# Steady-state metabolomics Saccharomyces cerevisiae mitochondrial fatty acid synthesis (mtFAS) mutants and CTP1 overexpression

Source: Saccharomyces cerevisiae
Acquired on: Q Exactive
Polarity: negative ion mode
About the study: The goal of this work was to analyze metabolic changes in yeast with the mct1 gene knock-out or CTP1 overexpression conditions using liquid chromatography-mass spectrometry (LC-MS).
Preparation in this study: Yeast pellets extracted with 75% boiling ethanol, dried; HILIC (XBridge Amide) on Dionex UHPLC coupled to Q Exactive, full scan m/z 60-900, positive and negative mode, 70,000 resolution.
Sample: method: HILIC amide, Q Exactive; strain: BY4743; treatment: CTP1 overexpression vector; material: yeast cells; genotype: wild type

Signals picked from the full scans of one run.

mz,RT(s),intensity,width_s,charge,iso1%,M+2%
82.041,131,3.0e6,2,-,-,-
134.895,132,5.3e6,2,-,-,-
124.992,132,3.9e6,14,-,-,-
178.844,132,3.5e6,2,-,-,-
180.842,132,2.9e6,3,-,-,-
82.030,133,5.2e6,2,-,-,-
618.308,133,3.2e6,4,-,-,-
81.046,133,5.1e6,3,-,-,-
158.073,133,5.0e6,7,-,-,-
566.346,133,9.7e6,6,1,31,8
496.269,134,7.7e6,9,-,-,-
464.278,135,6.3e6,8,1,25,-
598.308,135,3.4e6,7,-,-,-
82.030,136,5.5e6,3,-,-,-
83.025,136,1.7e7,1,-,-,-
105.046,136,1.6e7,5,1,7,-
131.037,136,1.5e7,7,-,-,-
144.057,136,1.3e7,5,-,-,-
150.068,136,1.0e7,7,-,-,-
146.073,136,1.0e7,7,1,8,-
90.010,136,8.9e6,2,-,-,-
116.026,136,8.8e6,3,-,-,-
122.036,136,8.3e6,7,-,-,-
92.026,136,8.1e6,2,-,-,-
89.015,136,7.5e6,2,-,-,-
189.078,136,7.3e6,7,1,12,-
164.083,136,6.1e6,2,-,-,-
160.052,136,6.0e6,7,-,-,-
97.041,136,6.0e6,7,-,-,-
185.083,136,5.9e6,7,-,-,-
135.057,136,5.7e6,7,-,-,-
115.031,136,5.7e6,3,-,-,-
155.037,136,4.9e6,3,-,-,-
142.041,136,4.9e6,7,-,-,-
119.062,136,3.8e6,7,-,-,-
82.041,136,3.5e6,4,-,-,-
134.073,136,3.1e6,7,-,-,-
117.046,136,3.1e6,2,-,-,-
120.021,136,3.0e6,3,-,-,-
191.094,136,2.8e6,2,-,-,-
201.078,136,4.3e6,7,-,-,-
237.089,136,3.6e6,1,-,-,-
494.252,137,1.5e7,7,-,-,-
597.305,137,1.1e7,7,-,-,-
343.140,137,9.1e6,11,-,-,-
357.155,137,6.9e6,7,-,-,-
554.346,137,7.2e6,6,-,-,-
110.976,137,2.9e6,12,-,-,-
495.256,138,3.7e6,7,-,-,-
590.277,138,6.9e6,7,1,28,-
537.331,138,4.8e6,7,1,36,-
519.320,138,3.4e6,9,1,32,-
480.310,138,2.9e6,2,-,-,-
571.289,138,1.9e7,5,1,31,8
452.280,138,1.2e7,7,1,23,5
569.273,138,9.1e6,4,1,32,-
407.220,138,8.4e6,8,-,-,-
554.310,138,4.8e6,7,-,-,-
101.025,138,3.6e6,12,-,-,-
124.041,138,2.9e6,16,-,-,-
134.895,139,7.8e6,1,-,-,-
537.322,139,3.8e6,5,-,-,-
109.041,139,2.1e7,2,-,-,-
83.025,139,1.5e7,4,-,-,-
82.041,139,3.7e6,2,-,-,-
340.140,140,9.1e6,11,1,18,-
558.332,140,2.9e6,7,-,-,-
273.089,140,8.1e6,12,1,19,-
134.895,140,6.7e6,1,-,-,-
528.286,141,4.7e6,9,1,30,-
82.030,142,4.7e6,2,-,-,-
156.057,143,7.8e6,4,-,-,-
82.030,143,5.8e6,5,-,-,-
141.021,143,3.2e6,1,-,-,-
141.021,144,3.7e6,2,-,-,-
82.041,145,4.5e6,6,-,-,-
132.040,146,3.4e6,2,-,-,-
108.040,146,3.0e6,2,-,-,-
122.036,146,1.0e7,4,-,-,-
241.073,146,4.8e6,17,-,-,-
333.111,146,4.3e6,2,-,-,-
134.895,147,5.6e6,1,-,-,-
96.057,147,5.0e6,19,-,-,-
150.068,147,4.5e6,3,-,-,-
146.036,148,1.8e7,2,-,-,-
122.036,148,1.7e7,2,-,-,-
213.090,148,1.6e7,2,1,12,-
133.052,148,1.4e7,7,1,9,-
184.063,148,1.1e7,2,-,-,-
158.047,148,9.9e6,2,1,6,-
211.074,148,8.9e6,2,-,-,-
169.052,148,8.8e6,2,-,-,-
196.063,148,8.8e6,2,1,11,-
182.047,148,8.8e6,2,-,-,-
252.100,148,6.9e6,2,1,16,-
117.021,148,6.5e6,2,-,-,-
170.047,148,6.4e6,2,-,-,-
223.074,148,5.8e6,2,-,-,-
188.058,148,5.6e6,2,-,-,-
82.041,148,4.7e6,7,-,-,-
187.074,148,4.5e6,3,-,-,-
238.085,148,4.2e6,1,-,-,-
132.021,148,4.1e6,2,-,-,-
199.074,148,4.1e6,2,-,-,-
148.063,148,3.9e6,3,-,-,-
216.089,148,3.7e6,7,-,-,-
150.031,148,3.5e6,5,-,-,-
160.063,148,3.4e6,3,-,-,-
250.085,148,3.3e6,2,-,-,-
197.058,148,2.9e6,3,-,-,-
162.079,148,2.8e6,14,-,-,-
92.026,148,1.5e7,3,-,-,-
147.068,148,1.4e7,11,-,-,-
116.026,148,1.4e7,2,-,-,-
155.037,148,1.1e7,2,1,10,-
89.015,148,8.7e6,2,-,-,-
149.047,148,8.1e6,2,-,-,-
159.031,148,8.0e6,2,-,-,-
147.032,148,7.9e6,2,-,-,-
143.037,148,7.7e6,2,-,-,-
120.021,148,7.5e6,1,-,-,-
108.021,148,6.2e6,2,-,-,-
106.045,148,5.4e6,3,-,-,-
99.020,148,5.3e6,2,-,-,-
104.026,148,5.1e6,2,-,-,-
200.058,148,4.9e6,2,-,-,-
141.021,148,4.4e6,2,-,-,-
164.047,148,4.1e6,9,-,-,-
190.074,148,3.8e6,7,-,-,-
181.052,148,3.8e6,2,-,-,-
158.036,148,3.7e6,5,-,-,-
97.005,148,3.6e6,2,-,-,-
82.030,148,3.4e6,1,-,-,-
106.046,148,3.2e6,2,-,-,-
82.030,149,3.5e6,4,-,-,-
271.228,149,5.8e6,8,1,18,-
333.111,149,4.9e6,2,1,17,-
357.156,149,3.4e6,2,-,-,-
78.919,149,3.0e6,9,-,-,-
80.917,149,3.2e6,9,-,-,-
121.029,149,3.0e6,2,-,-,-
96.960,150,1.8e7,4,-,-,-
343.140,150,3.9e6,6,-,-,-
146.036,150,1.4e7,3,-,-,-
155.037,150,1.1e7,1,1,9,-
120.021,150,7.9e6,1,-,-,-
143.037,150,7.9e6,1,-,-,-
161.047,150,7.0e6,4,-,-,-
117.021,150,6.3e6,1,-,-,-
135.032,150,4.5e6,2,-,-,-
141.021,150,4.2e6,1,-,-,-
97.005,150,3.9e6,3,-,-,-
132.021,150,3.7e6,1,-,-,-
118.005,150,3.4e6,1,-,-,-
102.010,150,3.0e6,1,-,-,-
124.015,150,2.9e6,1,-,-,-
182.047,152,7.9e6,2,-,-,-
253.084,152,3.2e6,2,-,-,-
118.005,152,3.0e6,2,-,-,-
150.068,152,4.5e6,8,-,-,-
134.895,152,1.4e7,2,-,-,-
535.316,153,2.1e7,3,1,28,-
552.331,153,1.8e7,6,-,-,-
273.089,153,5.9e6,7,-,-,-
340.140,153,5.1e6,2,-,-,-
538.315,154,8.5e6,4,-,-,-
528.286,154,3.0e6,8,-,-,-
96.960,154,1.7e7,11,-,-,-
407.220,154,3.0e6,5,-,-,-
82.041,155,3.9e6,3,-,-,-
82.030,155,3.7e6,4,-,-,-
143.108,156,8.8e6,4,-,-,-
116.026,157,1.5e7,2,-,-,-
155.037,157,1.2e7,2,-,-,-
89.015,157,9.9e6,2,-,-,-
93.010,157,8.7e6,11,-,-,-
158.047,157,8.5e6,4,-,-,-
147.032,157,7.3e6,4,-,-,-
143.037,157,6.4e6,2,-,-,-
120.021,157,6.4e6,2,-,-,-
159.031,157,6.4e6,4,-,-,-
170.047,157,6.3e6,2,-,-,-
117.021,157,5.3e6,2,-,-,-
141.021,157,4.9e6,1,-,-,-
108.021,157,4.8e6,2,-,-,-
223.074,157,4.8e6,2,-,-,-
158.036,157,4.1e6,4,-,-,-
121.028,157,3.2e6,2,-,-,-
132.021,157,3.1e6,3,-,-,-
123.020,157,3.1e6,10,-,-,-
111.020,157,3.1e6,3,-,-,-
118.005,157,3.0e6,1,-,-,-
97.005,157,2.9e6,2,-,-,-
552.331,158,9.4e6,1,-,-,-
134.047,158,3.2e6,5,-,-,-
150.067,158,2.9e6,2,-,-,-
238.109,159,5.3e6,4,1,14,-
252.100,160,8.0e6,2,-,-,-
143.036,160,5.8e6,5,-,-,-
238.085,160,4.8e6,1,-,-,-
264.100,160,4.4e6,2,-,-,-
146.047,160,3.7e6,8,-,-,-
102.010,160,3.0e6,1,-,-,-
305.127,160,2.8e6,1,-,-,-
116.929,160,1.6e7,22,-,-,-
287.223,161,3.5e6,5,1,17,-
107.038,163,5.7e6,3,-,-,-
354.088,163,2.0e7,2,1,22,-
134.060,163,5.2e6,7,-,-,-
310.099,163,3.0e6,3,-,-,-
315.100,163,5.9e6,4,1,19,-
82.041,163,3.9e6,5,-,-,-
179.035,163,3.1e6,4,-,-,-
183.041,163,2.9e6,4,-,-,-
182.047,164,8.8e6,4,-,-,-
143.037,164,7.5e6,3,-,-,-
106.045,164,7.1e6,5,-,-,-
141.021,164,6.0e6,2,-,-,-
102.010,164,4.1e6,2,-,-,-
106.046,164,3.7e6,2,-,-,-
118.005,164,3.4e6,2,-,-,-
279.111,164,3.1e6,4,-,-,-
101.000,164,2.8e6,1,-,-,-
131.072,165,1.4e7,3,1,8,-
121.030,165,9.4e6,2,-,-,-
479.161,165,5.9e6,4,1,23,-
126.002,165,5.1e6,3,-,-,-
427.322,165,8.6e6,4,1,32,-
116.051,165,8.5e6,2,1,7,9
165.056,165,5.9e6,5,-,-,-
115.077,165,5.6e6,3,-,-,-
315.254,165,3.0e6,3,1,21,-
113.061,166,4.4e6,5,-,-,-
241.073,166,2.1e7,2,1,12,-
96.960,166,1.5e7,4,-,-,-
101.025,166,8.5e6,4,-,-,-
643.435,166,7.9e6,3,1,28,20
121.030,166,7.4e6,2,-,-,-
571.289,166,5.2e6,4,-,-,-
171.103,166,4.3e6,3,-,-,-
714.508,166,4.0e6,3,1,57,-
113.025,166,3.4e6,5,-,-,-
569.274,166,3.3e6,3,1,37,-
457.332,166,3.9e6,2,1,28,-
277.123,166,3.3e6,4,-,-,-
141.021,166,7.0e6,1,-,-,-
134.895,166,5.9e6,1,-,-,-
118.005,166,4.1e6,3,-,-,-
85.030,167,3.6e6,5,-,-,-
109.041,167,1.9e7,1,-,-,-
117.021,167,6.6e6,2,-,-,-
82.041,167,5.0e6,2,-,-,-
82.030,167,4.9e6,2,-,-,-
124.016,167,3.6e6,2,-,-,-
199.063,167,3.5e6,2,-,-,-
227.105,167,4.2e6,6,-,-,-
266.116,167,3.2e6,5,-,-,-
799.561,168,4.1e6,2,1,59,-
340.140,168,1.8e7,2,1,18,-
343.140,168,1.5e7,2,1,14,-
150.067,168,9.2e6,3,-,-,-
313.129,168,2.8e6,3,-,-,-
82.030,168,4.6e6,2,-,-,-
169.052,168,8.0e6,5,-,-,-
106.045,168,5.3e6,2,-,-,-
174.079,168,5.3e6,6,-,-,-
205.073,168,4.8e6,6,-,-,-
251.105,168,3.7e6,4,-,-,-
144.044,168,3.6e6,3,-,-,-
241.084,168,3.4e6,4,-,-,-
201.090,168,2.9e6,6,-,-,-
134.895,169,1.4e7,1,-,-,-
239.105,169,4.2e6,6,-,-,-
357.155,169,1.3e7,2,1,20,-
121.030,169,3.1e6,2,-,-,-
90.010,169,2.2e7,1,-,-,-
82.041,169,6.3e6,4,-,-,-
141.021,169,5.2e6,1,-,-,-
82.030,169,5.1e6,1,-,-,-
81.046,169,4.1e6,4,-,-,-
118.005,169,3.5e6,1,-,-,-
116.026,170,1.5e7,2,-,-,-
146.036,170,1.3e7,2,-,-,-
225.089,170,1.2e7,6,-,-,-
89.015,170,1.1e7,2,-,-,-
196.063,170,1.0e7,6,-,-,-
155.037,170,9.5e6,1,-,-,-
173.047,170,8.0e6,2,1,9,-
237.089,170,7.9e6,5,-,-,-
119.025,170,7.3e6,2,-,-,-
182.047,170,7.2e6,1,-,-,-
133.041,170,6.2e6,4,-,-,-
143.037,170,5.8e6,2,1,12,-
115.031,170,5.4e6,3,-,-,-
214.074,170,5.4e6,5,-,-,-
202.074,170,5.1e6,4,-,-,-
158.036,170,4.7e6,5,-,-,-
117.021,170,4.6e6,2,-,-,-
131.041,170,4.0e6,1,-,-,-
195.068,170,3.3e6,1,-,-,-
144.021,170,3.2e6,1,-,-,-
229.084,170,3.0e6,5,-,-,-
243.100,170,2.8e6,6,-,-,-
150.067,171,8.6e6,2,1,7,-
82.030,171,5.3e6,1,-,-,-
788.545,171,1.4e7,2,1,50,13
771.530,171,1.5e7,2,1,43,11
333.111,171,5.3e6,3,-,-,-
144.046,171,4.4e6,3,-,-,-
121.030,171,4.3e6,5,-,-,-
535.316,172,2.0e7,7,1,30,-
538.315,172,6.1e6,8,-,-,-
774.529,172,4.1e6,2,1,61,23
82.030,172,3.0e6,1,-,-,-
134.895,172,6.5e6,1,-,-,-
122.025,172,3.7e6,8,-,-,-
580.326,173,2.9e6,4,-,-,-
82.041,173,3.3e6,2,-,-,-
686.477,174,1.2e7,6,-,-,-
90.010,174,2.0e7,1,-,-,-
155.037,174,7.3e6,2,-,-,-
170.047,174,4.6e6,2,-,-,-
117.021,174,4.3e6,1,-,-,-
141.021,174,4.0e6,1,-,-,-
552.331,176,2.1e7,8,1,30,-
134.048,176,1.7e7,8,-,-,-
687.480,176,5.2e6,5,-,-,-
121.030,176,4.5e6,2,-,-,-
296.082,176,4.5e6,4,-,-,-
82.030,176,5.0e6,4,-,-,-
121.029,177,4.8e6,3,-,-,-
134.895,177,3.3e6,2,-,-,-
106.045,178,5.3e6,1,-,-,-
223.074,178,4.8e6,3,-,-,-
226.074,178,3.0e6,4,-,-,-
118.005,178,2.9e6,3,-,-,-
264.100,178,2.8e6,4,-,-,-
172.063,179,1.9e7,4,1,9,-
134.036,179,1.8e7,4,1,8,-
133.052,179,1.6e7,4,-,-,-
116.026,179,1.5e7,3,1,8,-
198.079,179,1.2e7,4,1,12,-
122.036,179,1.1e7,3,-,-,-
89.015,179,1.0e7,4,-,-,-
155.037,179,9.1e6,3,-,-,-
184.063,179,8.5e6,4,-,-,-
196.063,179,8.4e6,3,-,-,-
93.010,179,8.1e6,4,-,-,-
173.047,179,7.2e6,4,1,11,-
119.025,179,7.1e6,3,-,-,-
169.052,179,6.9e6,4,-,-,-
147.031,179,6.7e6,3,-,-,-
237.089,179,6.6e6,4,-,-,-
142.041,179,6.5e6,3,-,-,-
120.021,179,6.3e6,3,-,-,-
182.047,179,6.3e6,3,-,-,-
143.037,179,5.9e6,3,-,-,-
161.047,179,5.9e6,4,-,-,-
211.074,179,5.9e6,4,-,-,-
170.047,179,5.5e6,4,-,-,-
214.074,179,5.1e6,4,-,-,-
108.021,179,4.7e6,2,-,-,-
188.058,179,4.5e6,4,-,-,-
141.021,179,4.2e6,3,-,-,-
205.073,179,4.2e6,4,-,-,-
104.026,179,3.3e6,3,-,-,-
185.047,179,3.2e6,4,-,-,-
132.021,179,3.2e6,3,-,-,-
150.031,179,3.2e6,3,-,-,-
99.020,179,3.1e6,3,-,-,-
181.052,179,3.1e6,3,-,-,-
144.044,179,3.0e6,3,-,-,-
195.068,179,3.0e6,3,-,-,-
90.010,179,2.0e7,3,-,-,-
146.036,179,1.4e7,3,-,-,-
92.026,179,1.3e7,3,1,6,-
147.068,179,1.2e7,5,-,-,-
225.089,179,9.1e6,4,-,-,-
150.067,179,7.5e6,5,-,-,-
158.047,179,6.4e6,4,-,-,-
82.030,179,5.9e6,2,-,-,-
82.041,179,5.8e6,5,-,-,-
159.031,179,5.7e6,3,-,-,-
177.078,179,5.4e6,5,-,-,-
117.021,179,3.7e6,1,-,-,-
81.046,179,3.5e6,6,-,-,-
135.031,179,3.1e6,4,-,-,-
255.100,179,2.9e6,3,-,-,-
538.315,180,6.2e6,3,1,27,-
121.030,181,5.0e6,5,-,-,-
141.021,181,3.7e6,1,-,-,-
150.067,182,7.4e6,2,-,-,-
141.021,183,3.6e6,1,-,-,-
172.063,184,2.0e7,2,-,-,-
90.010,184,2.0e7,2,-,-,-
186.079,184,1.7e7,2,-,-,-
146.036,184,1.6e7,2,-,-,-
155.037,184,1.1e7,1,-,-,-
158.047,184,7.4e6,2,-,-,-
143.037,184,7.2e6,2,-,-,-
